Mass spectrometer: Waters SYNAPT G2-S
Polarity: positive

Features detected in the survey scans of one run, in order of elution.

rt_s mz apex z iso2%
42 183.109 2.3e2 - -
42 193.914 1.3e2 - -
43 312.328 4.0e2 - -
43 104.001 3.8e2 - -
43 158.954 1.9e2 - -
43 309.935 1.4e2 - -
43 156.070 8.0e1 - -
44 137.959 2.2e2 - -
44 214.138 1.9e2 - -
45 114.959 3.8e2 - -
45 161.091 1.9e2 - -
46 284.237 1.3e2 - -
47 140.996 2.3e2 - -
47 135.075 1.6e2 - -
47 173.072 1.5e2 - -
47 90.970 1.1e2 - -
47 301.074 3.5e2 - -
47 208.939 2.1e2 - -
47 242.885 2.0e2 - -
47 109.963 1.6e2 - -
47 112.964 1.1e2 - -
47 93.967 9.5e1 - -
47 429.239 8.2e1 - -
48 218.864 2.0e2 - -
48 138.957 1.5e2 - -
48 244.865 1.1e2 - -
48 191.915 9.5e1 - -
49 229.139 1.9e2 - -
50 192.943 3.1e2 - -
50 126.980 2.8e2 - -
50 192.935 2.2e2 - -
50 100.925 2.1e2 - -
50 177.943 9.5e1 - -
50 129.950 9.1e1 - -
50 144.990 8.3e1 - -
53 193.925 1.9e2 - -
53 166.953 1.6e2 - -
53 185.888 1.2e2 - -
53 97.938 8.7e1 - -
54 219.933 1.3e2 - -
54 135.984 1.3e2 - -
54 116.023 1.3e2 - -
54 179.911 1.3e2 - -
54 236.932 1.3e2 - -
54 219.895 1.1e2 - -
55 131.923 2.7e2 - -
55 190.937 1.4e2 - -
55 178.905 1.2e2 - -
55 259.892 1.0e2 - -
55 196.906 9.9e1 - -
55 133.059 8.8e1 - -
55 136.925 2.5e2 - -
55 217.854 1.8e2 - -
55 312.324 1.5e2 - -
55 88.974 1.5e2 - -
55 89.932 1.4e2 - -
55 170.090 1.0e2 - -
55 127.949 9.4e1 - -
57 94.958 4.0e2 - -
57 118.079 1.7e2 - -
57 161.089 9.8e1 - -
58 156.036 2.8e2 - -
58 223.902 2.1e2 - -
58 92.959 2.0e2 - -
58 222.957 1.7e2 - -
58 154.979 1.5e2 - -
58 97.953 1.2e2 - -
58 275.887 1.0e2 - -
58 144.976 1.1e2 - -
58 140.061 7.9e1 - -
59 184.987 3.1e2 - -
59 167.912 1.6e2 - -
60 70.935 1.6e2 - -
60 142.952 1.5e2 - -
61 172.126 1.8e2 - -
62 111.961 3.6e2 - -
62 140.955 2.4e2 - -
62 93.967 1.7e2 - -
62 136.914 1.6e2 - -
62 111.003 1.3e2 - -
63 183.107 4.0e2 - -
63 95.966 2.9e2 - -
63 279.864 2.7e2 - -
63 429.245 2.1e2 - -
63 199.175 1.9e2 - -
63 96.965 1.7e2 - -
63 219.895 1.5e2 - -
63 158.955 1.4e2 - -
63 218.864 1.3e2 - -
63 101.957 1.3e2 - -
63 198.937 1.1e2 - -
63 114.976 9.9e1 - -
66 134.936 3.3e2 - -
66 181.102 2.0e2 - -
66 150.909 1.4e2 - -
66 177.122 1.2e2 - -
66 89.932 8.3e1 - -
67 246.862 2.9e2 - -
67 131.944 2.2e2 - -
67 204.112 1.5e2 - -
68 161.090 2.0e2 - -
68 99.962 1.9e2 - -
68 98.978 1.5e2 - -
68 135.074 1.4e2 - -
69 192.155 3.7e2 - -
69 246.859 2.7e2 - -
69 391.265 1.4e2 - -
69 105.956 7.0e1 - -
70 223.906 1.5e2 - -
71 174.143 2.6e2 - -
71 199.143 1.5e2 - -
71 163.033 1.1e2 - -
71 222.125 9.8e1 - -
71 323.833 9.4e1 - -
72 241.881 2.6e2 - -
72 261.907 1.6e2 - -
72 262.859 1.4e2 - -
72 86.945 1.2e2 - -
72 192.141 1.2e2 - -
72 111.085 9.7e1 - -
73 116.968 3.1e2 - -
73 140.961 2.4e2 - -
73 170.089 1.6e2 - -
73 138.959 1.3e2 - -
73 204.110 6.6e1 - -
74 219.933 2.3e2 - -
74 178.905 1.8e2 - -
74 130.960 1.6e2 - -
74 133.920 9.6e1 - -
74 272.877 9.1e1 - -
74 195.944 7.2e1 - -
74 124.966 7.1e1 - -
75 154.976 2.7e2 - -
75 139.957 2.4e2 - -
75 258.883 2.0e2 - -
75 230.881 1.5e2 - -
75 164.122 1.3e2 - -
75 156.956 1.0e2 - -
76 96.965 1.6e2 - -
76 384.268 1.1e2 - -
76 173.926 7.8e1 - -
78 149.018 2.0e2 - -
78 131.996 6.7e1 - -
78 268.909 4.0e2 - -
78 223.903 2.3e2 - -
78 176.979 2.2e2 - -
78 162.931 1.9e2 - -
78 78.977 1.8e2 - -
78 212.913 1.0e2 - -
78 404.830 9.8e1 - -
78 293.108 8.4e1 - -
79 328.884 2.3e2 - -
79 140.955 2.1e2 - -
80 145.029 1.7e2 - -
80 192.139 1.3e2 - -
80 90.969 9.8e1 - -
80 170.922 8.5e1 - -
81 181.929 2.2e2 - -
81 184.880 2.1e2 - -
81 174.144 1.6e2 - -
81 429.246 1.6e2 - -
81 122.963 9.6e1 - -
82 137.958 3.7e2 - -
82 192.936 2.3e2 - -
82 126.980 2.2e2 - -
82 140.963 2.1e2 - -
82 89.933 8.4e1 - -
82 170.983 8.0e1 - -
83 170.972 4.0e2 - -
83 182.957 3.3e2 - -
83 105.026 1.6e2 - -
83 193.924 1.2e2 - -
84 192.943 3.1e2 - -
84 141.976 2.4e2 - -
84 209.977 2.3e2 - -
84 187.120 1.4e2 - -
84 112.962 1.2e2 - -
84 116.022 8.1e1 - -
85 166.953 2.1e2 - -
85 97.953 1.2e2 - -
85 181.103 1.1e2 - -
86 218.926 1.5e2 - -
86 181.926 1.3e2 - -
86 98.959 9.4e1 - -
86 214.136 2.4e2 - -
86 280.870 1.6e2 - -
86 383.261 1.3e2 - -
86 279.861 1.1e2 - -
87 103.949 2.0e2 - -
87 192.144 1.9e2 - -
87 272.877 1.4e2 - -
87 247.888 9.4e1 - -
88 140.996 2.6e2 - -
88 232.942 1.3e2 - -
88 150.908 1.3e2 - -
88 92.959 1.2e2 - -
88 159.112 1.1e2 - -
88 138.983 1.1e2 - -
88 135.074 9.5e1 - -
90 194.113 2.8e2 - -
90 124.949 2.7e2 - -
90 213.886 1.6e2 - -
90 172.971 1.5e2 - -
90 170.112 1.2e2 - -
91 230.886 3.4e2 - -
91 309.936 1.4e2 - -
91 112.962 1.2e2 - -
92 112.949 2.3e2 - -
92 246.862 1.2e2 - -
92 157.996 1.0e2 - -
92 154.983 7.5e1 - -
92 171.143 3.2e2 - -
92 161.007 3.1e2 - -
92 98.965 2.7e2 - -
92 312.327 2.6e2 - -
92 118.081 1.1e2 - -
92 145.948 1.1e2 - -
93 142.957 3.3e2 - -
93 284.235 1.8e2 - -
93 130.002 1.2e2 - -
93 236.935 1.2e2 - -
93 102.946 6.9e1 - -
94 158.955 1.1e2 - -
95 152.973 1.8e2 - -
95 156.957 1.6e2 - -
95 167.086 9.2e1 - -
95 156.884 8.7e1 - -
96 181.103 2.1e2 - -
96 142.952 1.6e2 - -
96 192.140 1.2e2 - -
96 219.931 1.0e2 - -
98 102.005 3.0e2 - -
98 136.916 2.1e2 - -
98 86.011 1.5e2 - -
98 218.928 1.4e2 - -
98 229.138 9.9e1 - -
98 193.157 8.8e1 - -
98 183.108 2.9e2 - -
98 168.948 1.4e2 - -
99 199.176 2.5e2 - -
99 241.879 1.8e2 - -
99 93.968 1.4e2 - -
99 120.003 1.1e2 - -
101 301.072 2.8e2 - -
101 268.911 2.0e2 - -
101 122.053 1.6e2 - -
101 281.100 1.3e2 - -
103 161.005 3.0e2 - -
103 149.016 2.5e2 - -
103 109.962 1.8e2 - -
103 219.892 1.2e2 - -
103 202.889 1.1e2 - -
103 133.921 1.0e2 - -
104 140.957 1.6e2 - -
104 172.969 1.3e2 - -
105 142.959 1.8e2 - -
105 246.858 1.7e2 - -
106 284.294 3.0e2 - -
106 284.237 1.6e2 - -
106 118.079 1.5e2 - -
106 193.916 1.4e2 - -
106 174.924 9.4e1 - -
107 194.113 3.5e2 - -
107 192.945 2.5e2 - -
107 98.965 2.2e2 - -
107 217.100 8.1e1 - -
107 144.977 1.7e2 - -
107 78.977 1.4e2 - -
107 112.963 1.3e2 - -
108 114.961 2.5e2 - -
108 207.980 1.7e2 - -
108 181.929 1.6e2 - -
108 194.949 1.4e2 - -
108 391.266 1.2e2 - -
108 168.948 8.7e1 - -
108 131.943 8.3e1 - -
108 273.888 6.6e1 - -
109 86.946 1.5e2 - -
109 157.997 1.2e2 - -
109 384.271 1.2e2 - -
110 142.958 3.4e2 - -
110 138.965 2.5e2 - -
110 127.949 1.9e2 - -
110 98.962 1.5e2 - -
110 279.863 9.1e1 - -
111 209.923 4.0e2 - -
111 192.935 3.0e2 - -
111 312.326 1.8e2 - -
111 214.138 1.7e2 - -
111 236.936 1.6e2 - -
111 194.110 1.3e2 - -
111 192.144 1.1e2 - -
113 177.944 2.1e2 - -
113 99.962 1.9e2 - -
113 141.929 1.2e2 - -
115 100.925 2.1e2 - -
115 284.234 1.9e2 - -
115 209.975 1.5e2 - -
115 135.981 1.1e2 - -
116 111.962 3.4e2 - -
116 150.908 1.3e2 - -
116 112.949 1.1e2 - -
116 199.146 1.1e2 - -
117 140.957 2.0e2 - -
117 180.967 1.1e2 - -
117 162.930 1.1e2 - -
117 182.130 1.0e2 - -
118 154.976 2.8e2 - -
118 429.248 2.2e2 - -
118 114.962 2.1e2 - -
118 258.884 1.8e2 - -
118 268.906 1.8e2 - -
118 301.072 1.7e2 - -
118 140.062 1.4e2 - -
118 272.875 1.2e2 - -
118 120.004 1.2e2 - -
118 191.914 1.2e2 - -
119 281.099 1.5e2 - -
119 383.261 1.3e2 - -
119 173.075 1.1e2 - -
119 179.912 9.6e1 - -
119 131.997 8.6e1 - -
119 149.017 2.8e2 - -
119 116.969 1.8e2 - -
119 181.102 1.6e2 - -
119 98.977 9.4e1 - -
120 131.076 1.6e2 - -
120 138.960 1.4e2 - -
120 131.943 1.1e2 - -
120 219.051 8.9e1 - -
120 154.984 1.5e2 - -
121 95.966 4.0e2 - -
121 94.958 1.8e2 - -
121 98.962 1.6e2 - -
121 181.981 1.0e2 - -
122 176.978 2.2e2 - -
122 122.053 1.4e2 - -
122 199.144 1.4e2 - -
122 187.121 1.3e2 - -
122 135.074 1.1e2 - -
123 200.141 3.6e2 - -
123 218.863 1.3e2 - -
123 94.954 8.1e1 - -
124 181.927 2.6e2 - -
124 284.294 2.0e2 - -
124 223.904 1.6e2 - -
124 141.928 1.3e2 - -
124 133.059 7.4e1 - -
124 158.968 1.6e2 - -
124 152.974 1.2e2 - -
125 279.863 1.5e2 - -
125 140.087 5.8e1 - -
126 156.957 2.2e2 - -
126 100.926 1.4e2 - -
126 168.992 8.5e1 - -
126 131.923 3.1e2 - -
126 201.883 2.4e2 - -
126 143.952 1.7e2 - -
126 155.969 9.7e1 - -
128 192.944 3.3e2 - -
128 140.996 2.6e2 - -
128 114.999 1.0e2 - -
129 142.954 2.6e2 - -
129 125.981 1.9e2 - -
129 166.953 1.9e2 - -
129 228.228 7.9e1 - -
130 140.960 3.0e2 - -
130 114.959 2.9e2 - -
130 136.069 1.1e2 - -
130 133.920 8.8e1 - -
130 246.859 2.7e2 - -
130 172.971 2.2e2 - -
130 118.080 1.8e2 - -
130 112.949 1.2e2 - -
130 96.964 1.2e2 - -
130 217.101 8.9e1 - -
130 182.978 7.6e1 - -
130 199.175 2.1e2 - -
130 312.325 1.5e2 - -
130 86.011 1.3e2 - -
131 193.926 2.8e2 - -
131 214.136 1.8e2 - -
131 105.026 1.7e2 - -
131 130.959 8.6e1 - -
131 157.076 8.3e1 - -
131 213.884 8.1e1 - -
131 116.020 6.0e1 - -
132 246.862 1.9e2 - -
132 86.945 1.6e2 - -
132 114.963 1.5e2 - -
132 281.099 1.3e2 - -
133 181.103 1.7e2 - -
133 171.141 1.7e2 - -
133 413.267 1.2e2 - -
133 142.959 2.0e2 - -
133 116.968 1.8e2 - -
133 101.958 1.0e2 - -
133 70.934 8.8e1 - -
133 301.076 3.8e2 1 -
133 184.987 3.0e2 - -
